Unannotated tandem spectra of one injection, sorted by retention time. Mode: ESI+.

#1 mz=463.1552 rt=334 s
MAIN PEAKS (above 10% of base peak) at m/z 376.2473, 447.1513, 421.1603, 446.1619, 338.1585, 419.1819, 393.2004, 420.1657, 433.2812, 337.1718, 405.0754, 349.2466, 375.1830, 303.1279, 391.1766, 432.3286, 247.0945, 448.1361.

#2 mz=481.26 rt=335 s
MAIN PEAKS (above 10% of base peak) at m/z 463.1881, 437.2206, 376.1974, 462.2122, 436.2281, 421.2691, 393.2082, 449.2676, 419.2086, 301.2162, 435.2113, 420.3040, 350.1009, 394.2322, 377.1831, 349.1504, 407.3104.
OTHER PEAKS (below 10%) at m/z 464.3107.

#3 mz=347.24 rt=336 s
MAIN PEAKS (above 10% of base peak) at m/z 185.0308, 261.1726, 303.1665, 329.1379, 287.1846, 317.0538.
OTHER PEAKS (below 10%) at m/z 203.0897, 330.1634, 300.9911, 289.0649, 249.0092, 319.1604, 259.0682, 291.2329, 315.1411, 257.2020, 275.0482, 285.1895.

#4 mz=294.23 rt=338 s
MAIN PEAKS (above 10% of base peak) at m/z 276.0189, 128.9697, 277.1940, 248.0827, 233.9819.
OTHER PEAKS (below 10%) at m/z 126.0337, 266.0591, 262.1180, 250.1508, 238.1052, 231.1495, 210.1345, 203.9192, 251.0609, 257.8510, 285.1106, 221.0207, 147.0338.

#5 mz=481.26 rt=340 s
MAIN PEAKS (above 10% of base peak) at m/z 463.1838, 437.2376, 462.1831, 376.2202, 420.3382, 436.1915, 421.3076, 435.1708, 464.2303, 449.2751, 393.2086, 394.2296, 349.1270, 438.1622.
OTHER PEAKS (below 10%) at m/z 419.2538, 407.2217, 301.0407, 166.0711.

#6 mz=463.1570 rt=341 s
MAIN PEAKS (above 10% of base peak) at m/z 447.1436, 446.1697, 338.1431, 421.2178, 419.1887, 393.1859, 349.1757, 337.1637, 420.1632, 433.2780, 376.2352, 405.0968, 391.1928, 303.1135, 375.1294, 377.2122, 378.1697, 404.1110.

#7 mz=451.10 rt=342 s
MAIN PEAKS (above 10% of base peak) at m/z 433.1880, 393.2064, 432.1833, 364.9964, 415.1856, 407.1779, 375.1844, 419.2941, 414.2099, 377.2555, 391.0149, 330.1947, 338.1354, 318.1318, 349.2148, 288.1345, 363.1424, 406.2107.

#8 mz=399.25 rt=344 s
MAIN PEAKS (above 10% of base peak) at m/z 383.1962, 382.2067, 315.1876, 371.0122, 384.2218, 286.1461, 381.1548, 316.2296, 380.3743, 313.1228, 268.0508, 279.1647, 287.1624.
OTHER PEAKS (below 10%) at m/z 299.1325, 353.0768, 175.0747, 339.2987, 352.1401.

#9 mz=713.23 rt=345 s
MAIN PEAKS (above 10% of base peak) at m/z 680.3157, 695.3328, 681.3644, 694.3248, 463.3011, 479.3158, 641.4678, 601.4368, 419.3730, 669.3721.
OTHER PEAKS (below 10%) at m/z 459.2437, 375.2955, 371.2871, 677.2707, 668.4106, 287.1917, 271.1751, 585.3921.

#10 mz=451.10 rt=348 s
MAIN PEAKS (above 10% of base peak) at m/z 393.1807, 433.1744, 432.1657, 365.0196, 415.1795, 407.2881, 375.1425, 419.2678, 377.2185, 414.2218, 330.0945, 391.0306, 338.1568, 406.2687, 349.2315, 337.2198, 434.2888, 363.2988.

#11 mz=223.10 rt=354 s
MAIN PEAKS (above 10% of base peak) at m/z 177.0462, 205.0107, 191.1057, 206.9987, 180.9348, 165.9610, 195.0449, 179.0517.
OTHER PEAKS (below 10%) at m/z 192.8090, 167.1001, 163.0405, 123.0025, 214.1452, 165.1933, 145.0086, 120.0917, 198.8961, 125.1006.

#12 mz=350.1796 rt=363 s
MAIN PEAKS (above 10% of base peak) at m/z 210.0441, 304.1793, 333.1611, 332.1522, 306.2161, 192.0578, 222.9310, 224.0359, 307.2484, 238.0521, 290.9715, 305.0630, 322.0603, 323.1534, 156.9628.
OTHER PEAKS (below 10%) at m/z 287.1807, 230.0781, 237.0414.

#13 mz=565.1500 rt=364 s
MAIN PEAKS (above 10% of base peak) at m/z 547.2919, 546.2683, 521.2134, 463.3590, 376.2582, 347.1840, 507.3337, 520.1810, 532.3019, 533.2753, 419.2867, 504.1860.
OTHER PEAKS (below 10%) at m/z 420.1667, 393.0662, 477.2389, 270.2717, 505.2135, 425.2888.

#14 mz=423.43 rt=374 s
MAIN PEAKS (above 10% of base peak) at m/z 365.0808, 405.1419, 406.2860, 362.9485, 391.1974, 350.2488, 261.1065.
OTHER PEAKS (below 10%) at m/z 379.0728, 387.0461, 377.1632, 349.2712, 207.0348, 323.1306, 259.0654, 123.0604, 301.1686, 393.1717, 295.2209.

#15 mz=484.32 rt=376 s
MAIN PEAKS (above 10% of base peak) at m/z 466.2722, 465.4214, 467.2017, 440.2219, 454.1887, 439.1848, 305.2003, 423.8760, 455.8264, 371.1901, 451.4339, 438.2976, 353.0454, 449.2257, 441.2102, 341.1294, 424.9854, 351.2484.

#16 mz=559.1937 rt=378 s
MAIN PEAKS (above 10% of base peak) at m/z 331.0972, 540.2577, 541.2579, 515.2197, 375.3018, 498.9948, 452.3068, 305.1476, 514.2468, 439.0929, 531.2207, 471.4344, 445.0889, 496.3522, 393.2451, 513.2423, 526.1965, 523.1794.

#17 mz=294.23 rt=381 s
MAIN PEAKS (above 10% of base peak) at m/z 276.0306, 129.0220, 277.0526, 248.1588.
OTHER PEAKS (below 10%) at m/z 233.9472, 284.9644, 131.9292, 262.1057, 220.0750, 126.0251, 204.0944, 266.1208, 140.0710, 210.1292, 221.1942, 250.1339, 231.1077, 257.8172.

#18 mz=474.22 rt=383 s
MAIN PEAKS (above 10% of base peak) at m/z 456.1715, 455.2282, 457.1616, 431.1993, 414.2753, 429.1991, 394.9112, 263.1463, 415.2006, 331.1499, 305.1456, 360.2703, 375.1945, 437.1367, 347.1781, 441.2074, 427.1418, 287.1468.

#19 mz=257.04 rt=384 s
MAIN PEAKS (above 10% of base peak) at m/z 87.9310, 239.0802, 101.9868, 197.0217, 116.0111, 240.0909, 238.1358, 211.0731, 184.0924.
OTHER PEAKS (below 10%) at m/z 186.1743, 158.0804, 144.0986, 183.0132, 172.0716, 225.1472, 214.1477, 214.9677, 200.1098.

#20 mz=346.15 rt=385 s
MAIN PEAKS (above 10% of base peak) at m/z 328.1477, 327.2046, 287.1364, 285.2007, 301.1237, 270.0770, 302.1521, 329.1271, 284.2612, 300.0445, 286.0800, 157.0151, 210.0868, 273.1591, 310.2021, 299.1017, 255.1855, 271.2287.

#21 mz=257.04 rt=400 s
MAIN PEAKS (above 10% of base peak) at m/z 87.9966, 101.9022, 239.0892, 116.0121, 240.1862, 197.1541, 211.0920, 238.1638.
OTHER PEAKS (below 10%) at m/z 130.0090, 186.1564, 172.1236, 214.1167, 200.0791, 123.0377, 184.0607, 143.9602, 158.2034, 140.0603.

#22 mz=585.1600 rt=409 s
MAIN PEAKS (above 10% of base peak) at m/z 548.2808, 547.2788, 566.3253, 567.2398, 331.1239, 497.2168, 540.2042, 496.1757, 525.1228, 549.3508, 526.3762, 527.2326, 541.3308, 524.4271, 287.1007.
OTHER PEAKS (below 10%) at m/z 538.4419, 422.2308, 423.1497.

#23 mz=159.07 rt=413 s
MAIN PEAKS (above 10% of base peak) at m/z 98.9173, 116.8920, 102.8775.
OTHER PEAKS (below 10%) at m/z 60.8916.

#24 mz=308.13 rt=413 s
MAIN PEAKS (above 10% of base peak) at m/z 233.9587, 290.1376, 232.9434, 195.0081, 291.0813, 280.0789, 251.8249, 251.1199.
OTHER PEAKS (below 10%) at m/z 262.1871, 264.0927, 298.9492, 247.0940, 271.9661, 279.3144, 235.0901, 259.9972, 246.2395, 235.9664.

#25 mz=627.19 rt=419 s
MAIN PEAKS (above 10% of base peak) at m/z 591.3262, 608.3119, 539.2341, 609.2608, 569.3481, 590.5139, 583.2730, 331.0984, 514.2332.
OTHER PEAKS (below 10%) at m/z 594.3351, 582.2902, 375.1968, 438.2435, 554.3125, 503.2844, 513.0397, 507.2562, 376.2914.

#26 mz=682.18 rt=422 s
MAIN PEAKS (above 10% of base peak) at m/z 663.3237, 649.3746, 597.2914, 551.2302, 507.2515, 463.3138, 557.3546, 419.3093, 509.3334, 637.3060, 508.3442, 635.3187, 435.3196, 525.3686, 593.2948, 664.4150, 331.0953, 645.2999.

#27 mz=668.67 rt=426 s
MAIN PEAKS (above 10% of base peak) at m/z 635.3367, 636.3471, 650.3468, 649.3530.
OTHER PEAKS (below 10%) at m/z 623.3224, 419.3051, 435.3031, 651.3438, 551.3318, 637.4284, 593.3978, 609.2974, 557.2413, 507.2509, 463.2851, 437.2304, 597.3179, 625.3941.

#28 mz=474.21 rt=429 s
MAIN PEAKS (above 10% of base peak) at m/z 456.1778, 455.1677, 457.1490, 163.0060, 343.0435, 395.0202, 414.2408, 431.2564, 429.2257, 263.0772, 415.1969, 331.1358, 371.2023, 464.5093, 360.0963, 305.1078, 362.1948, 413.1387.

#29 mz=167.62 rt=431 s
MAIN PEAKS (above 10% of base peak) at m/z 121.0104, 94.9562, 119.9048, 138.9175.
OTHER PEAKS (below 10%) at m/z 148.9114, 122.9312, 149.9926.

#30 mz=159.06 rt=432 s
MAIN PEAKS (above 10% of base peak) at m/z 116.9452, 102.8547.
OTHER PEAKS (below 10%) at m/z 60.8857, 90.8975.

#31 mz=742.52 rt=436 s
MAIN PEAKS (above 10% of base peak) at m/z 459.2325, 724.3436, 723.3895, 463.2283, 460.2270, 698.3544, 461.3386, 710.4164.
OTHER PEAKS (below 10%) at m/z 709.3635, 725.2799, 655.3964, 697.4972, 654.3777, 653.4960, 684.4387, 670.4967, 683.3793, 699.4379.

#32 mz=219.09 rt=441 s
MAIN PEAKS (above 10% of base peak) at m/z 173.0315, 201.0485, 158.9258, 190.7764, 203.1377, 200.2461, 174.8813.
OTHER PEAKS (below 10%) at m/z 131.9450, 177.1179, 161.0159, 85.9788, 163.0550, 147.0615, 73.9844, 188.8884, 105.9680, 171.0495, 141.1519.

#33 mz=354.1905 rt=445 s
MAIN PEAKS (above 10% of base peak) at m/z 267.0477, 337.1365, 284.8416, 336.4124, 309.0987.
OTHER PEAKS (below 10%) at m/z 281.1614, 311.1221, 339.0121, 295.1430, 313.1649, 319.1765, 242.1206, 269.0103, 327.1326, 323.1111, 211.1776, 283.2606, 282.1884.

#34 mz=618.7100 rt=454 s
MAIN PEAKS (above 10% of base peak) at m/z 375.1735, 419.2367, 601.1686, 376.2818, 331.1933, 600.3015, 499.4258, 599.5470, 529.3129, 455.1554, 393.2153, 575.3156, 547.3068.
OTHER PEAKS (below 10%) at m/z 555.2446, 503.3298, 574.2913, 573.3674, 349.2306.

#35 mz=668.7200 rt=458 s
MAIN PEAKS (above 10% of base peak) at m/z 635.3571, 636.3452, 650.3599.
OTHER PEAKS (below 10%) at m/z 649.3871, 435.2574, 651.3096, 419.2447, 593.3523, 551.3146, 637.3936, 624.2648, 557.3295, 597.3783, 625.4175, 633.4757, 331.1641, 623.2775, 507.3750.

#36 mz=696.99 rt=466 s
MAIN PEAKS (above 10% of base peak) at m/z 679.3464, 678.3093, 415.2063, 419.2778, 508.3590, 653.3419, 664.3806, 507.3606, 652.2831, 609.3532, 479.1781, 665.3367, 636.3210, 595.3242, 639.3346, 552.2660.
OTHER PEAKS (below 10%) at m/z 509.2906, 597.2900.

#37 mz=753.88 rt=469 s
MAIN PEAKS (above 10% of base peak) at m/z 679.3642, 735.2671, 721.3469, 709.3270, 736.3954, 717.4552, 680.4631, 693.1600, 595.3186, 551.3260, 633.2007.
OTHER PEAKS (below 10%) at m/z 722.4860, 553.3191, 695.3680, 665.3223, 573.1128, 591.3304, 707.3253.

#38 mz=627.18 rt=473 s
MAIN PEAKS (above 10% of base peak) at m/z 591.3099, 608.2882, 539.2509, 609.3268, 569.3966, 331.1751.
OTHER PEAKS (below 10%) at m/z 582.2834, 594.1973, 583.3437, 514.2782, 590.2432, 375.2277, 438.3333, 513.3246, 503.3123, 554.2944, 551.2467, 538.4473.

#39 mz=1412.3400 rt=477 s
MAIN PEAKS (above 10% of base peak) at m/z 1394.0037, 1387.8926, 1392.9397, 1394.7899, 1338.4047, 1404.0541, 1351.4379, 1254.7581, 1370.3086, 1368.5894, 1337.1992, 1346.6016, 1184.7477, 1358.3615, 1157.6627, 1313.6853, 1299.2535, 1220.8656.

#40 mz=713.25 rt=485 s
MAIN PEAKS (above 10% of base peak) at m/z 680.3677, 695.3531, 681.4700, 694.3353, 641.2993, 463.2807, 669.4597, 677.3307, 601.4092.
OTHER PEAKS (below 10%) at m/z 375.2230, 479.2491, 625.3547, 459.2368, 419.2204, 668.3131, 507.2647, 415.1299, 585.3947.

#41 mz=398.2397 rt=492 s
MAIN PEAKS (above 10% of base peak) at m/z 383.2087, 382.1642, 315.1395, 371.1365, 286.1101, 381.1296, 299.0589, 384.2367, 287.0312, 353.2234, 380.2149, 316.1238, 339.2687, 268.1492, 313.1364, 301.2620, 201.1514, 175.0932.

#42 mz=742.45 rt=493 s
MAIN PEAKS (above 10% of base peak) at m/z 459.1973, 723.3562, 724.3330, 463.2639, 460.1955, 709.3827, 653.4620.
OTHER PEAKS (below 10%) at m/z 697.2883, 461.1999, 669.3163, 415.0632, 655.4268, 683.3837, 698.3878, 523.2943, 654.4689, 464.3599, 670.2727.

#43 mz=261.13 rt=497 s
MAIN PEAKS (above 10% of base peak) at m/z 243.0859, 218.9213, 201.0764, 244.1933, 128.9569, 148.0299, 130.0438, 215.0253, 204.9005, 233.1490, 229.0183.
OTHER PEAKS (below 10%) at m/z 85.9465, 224.9915, 146.9196, 217.1033, 135.9722, 132.0679, 138.8812.

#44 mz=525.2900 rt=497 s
MAIN PEAKS (above 10% of base peak) at m/z 507.2674, 481.2961, 376.2429, 307.0561, 243.1670, 506.2904, 302.9941, 437.2416, 493.2838, 480.5610, 479.1924, 464.3990, 393.2234, 463.1148, 515.8617, 349.3324, 492.3151, 344.7567.

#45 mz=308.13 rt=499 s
MAIN PEAKS (above 10% of base peak) at m/z 234.0773, 290.0985, 232.9636, 195.0603, 291.1712, 289.1420, 280.0840, 247.0299.
OTHER PEAKS (below 10%) at m/z 262.1116, 299.3489, 252.0767, 260.0688, 167.1131, 264.1666, 240.1243, 250.2907, 273.2928, 272.2081.

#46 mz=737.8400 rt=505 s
MAIN PEAKS (above 10% of base peak) at m/z 719.2968, 705.3728, 509.1900, 693.2512, 508.2274, 663.4509, 551.2656, 720.2557, 677.0929, 679.4232, 635.2709, 691.4781, 649.3718.
OTHER PEAKS (below 10%) at m/z 607.3206, 507.2987, 621.3524, 617.3503, 728.5017.

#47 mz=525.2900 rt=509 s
MAIN PEAKS (above 10% of base peak) at m/z 507.2492, 481.2734, 506.2580.
OTHER PEAKS (below 10%) at m/z 437.2430, 480.2278, 464.3651, 482.2024, 463.2351, 465.2647, 242.9996, 493.2789, 349.2606, 489.2602, 393.0942, 492.3420, 438.2833, 375.2253, 261.1724.

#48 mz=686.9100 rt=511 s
MAIN PEAKS (above 10% of base peak) at m/z 669.3248, 668.2959, 459.3094, 419.2785, 375.2464, 599.4189, 643.3923, 525.2318.
OTHER PEAKS (below 10%) at m/z 642.2803, 255.2716, 651.3280, 650.3273, 655.2653, 641.5596, 555.1726, 640.2733, 654.3165, 649.5713.

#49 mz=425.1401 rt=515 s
MAIN PEAKS (above 10% of base peak) at m/z 407.1880, 408.2145, 393.2084, 365.1661, 341.2060, 379.1632, 381.2076, 291.0441, 312.1122, 215.0705, 389.1622, 366.1396, 351.1817, 378.2337, 352.1456, 380.1062, 343.1829, 337.1357.

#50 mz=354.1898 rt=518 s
MAIN PEAKS (above 10% of base peak) at m/z 266.9681, 284.9205, 337.1562, 336.3236.
OTHER PEAKS (below 10%) at m/z 309.0820, 281.1297, 339.1858, 255.0832, 308.3472, 311.0642, 283.2139, 338.4015, 268.9767, 323.1005, 310.1313, 295.1097, 242.1371, 327.0711.

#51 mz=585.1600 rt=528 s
MAIN PEAKS (above 10% of base peak) at m/z 548.2610, 547.2552, 566.2319, 567.1791, 331.1180, 525.0878, 549.2653, 540.2211, 497.2661, 527.2619, 496.4076, 541.3222, 526.3755, 524.4052, 287.2020, 437.2968, 538.3036, 453.2314.

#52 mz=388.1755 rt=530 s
MAIN PEAKS (above 10% of base peak) at m/z 129.0192, 371.1442, 331.1380, 345.1392, 270.2408, 343.1084, 301.1629, 287.0961, 370.3716, 261.1461, 372.3083, 329.2394, 243.0157, 249.0566, 361.1871, 305.1800, 357.1903.
OTHER PEAKS (below 10%) at m/z 303.1436.

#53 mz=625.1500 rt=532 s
MAIN PEAKS (above 10% of base peak) at m/z 592.3329, 607.2428, 606.2600, 513.2029, 375.2142, 437.1916, 581.2646, 593.3077, 553.2839, 589.2166, 580.2629, 287.2299, 591.6417, 391.1617.
OTHER PEAKS (below 10%) at m/z 331.3045, 271.1606, 565.2144, 396.1928.

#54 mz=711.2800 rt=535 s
MAIN PEAKS (above 10% of base peak) at m/z 679.3888, 693.3138, 636.3456, 692.3497.
OTHER PEAKS (below 10%) at m/z 678.5098, 667.3199, 635.2672, 551.2834, 595.3634, 454.1790, 637.2984, 552.3482, 666.3312, 623.4292, 479.3407, 653.4646, 508.2725, 507.2688.

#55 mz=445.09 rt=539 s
MAIN PEAKS (above 10% of base peak) at m/z 426.1997, 427.1543, 384.1613, 256.2263, 324.2494, 400.1730, 401.1859, 412.1930, 435.3941, 316.1434, 229.1040, 385.0720, 363.1561, 398.2405, 331.1350, 409.1960, 313.1809, 287.1476.

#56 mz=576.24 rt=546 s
MAIN PEAKS (above 10% of base peak) at m/z 375.1813, 557.1987, 533.3298, 455.3131, 419.2454, 558.2240, 531.3028, 393.1757, 487.3092, 376.1420, 349.2217, 559.1884, 503.2065, 543.3073, 463.2271, 459.2218, 515.2550, 357.1222.

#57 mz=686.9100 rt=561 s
MAIN PEAKS (above 10% of base peak) at m/z 669.2874, 668.3433, 459.1991, 419.2024, 375.1982.
OTHER PEAKS (below 10%) at m/z 525.4308, 643.3638, 599.3555, 642.3412, 650.2559, 640.4274, 255.1977, 655.3170, 626.3245, 641.5012, 627.1974, 393.2908, 654.3405.

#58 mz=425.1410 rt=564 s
MAIN PEAKS (above 10% of base peak) at m/z 407.2028, 408.2034, 393.2086, 365.1637, 379.1432, 381.1078, 378.2237, 341.0948, 389.1318, 215.0917, 351.1518, 416.4415, 312.1090.
OTHER PEAKS (below 10%) at m/z 337.1194, 369.1416, 397.1244, 366.1794, 359.1744.

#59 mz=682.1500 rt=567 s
MAIN PEAKS (above 10% of base peak) at m/z 663.3619, 649.3578, 551.2875, 463.2706, 637.2926, 507.2569, 508.3238, 607.2559, 593.3591, 509.3701, 621.3367, 597.3268, 635.3586, 645.2924, 419.3798, 552.2502, 609.2567, 619.3359.

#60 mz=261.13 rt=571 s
MAIN PEAKS (above 10% of base peak) at m/z 243.0509, 128.9597, 201.0769, 148.0127, 242.3056, 217.0554, 218.9697, 244.0425, 205.0256, 130.0117, 139.0406, 233.1446.
OTHER PEAKS (below 10%) at m/z 215.0179, 146.9904, 229.0845, 83.9743, 188.1138, 246.1606.

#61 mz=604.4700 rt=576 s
MAIN PEAKS (above 10% of base peak) at m/z 375.1884, 561.2877, 585.2844, 376.2014, 586.3000, 559.2197, 393.2078, 419.2767, 515.2954, 587.2163, 483.2943, 331.1656.
OTHER PEAKS (below 10%) at m/z 503.3158, 459.1118, 560.2410, 545.2744, 516.3340, 571.3287.

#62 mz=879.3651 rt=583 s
MAIN PEAKS (above 10% of base peak) at m/z 595.3019, 596.3330, 679.2814, 860.3798, 834.4076, 790.3265, 635.4437, 636.3662, 835.5443.
OTHER PEAKS (below 10%) at m/z 551.2291, 791.4366, 837.5752, 552.4387, 861.5304, 597.3983, 818.3375, 637.3263, 819.2633.

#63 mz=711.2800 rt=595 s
MAIN PEAKS (above 10% of base peak) at m/z 679.4111, 692.3958, 693.3613, 636.3436, 551.3842, 651.0275, 635.2654, 666.3467, 678.4604, 552.4012, 667.2904, 508.2473, 595.3964, 653.1998, 665.2904, 680.9130, 623.3264, 609.2542.

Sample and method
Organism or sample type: Aspergillus flavus + Ralstonia solanacearum
Mass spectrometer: LTQ FT
Preparation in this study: Cultures grown alone or side-by-side on agar medium; extracted with butanol or ACN:H2O (one with DMF:H2O:TFA); LTQ FT mass spectrometry.
Run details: extract: butanol; treatment: co-culture side-by-side; strain: GMI1000
Dataset: Peanut Pathogen Interactions
Keywords: Peanuts, Interactions
Repository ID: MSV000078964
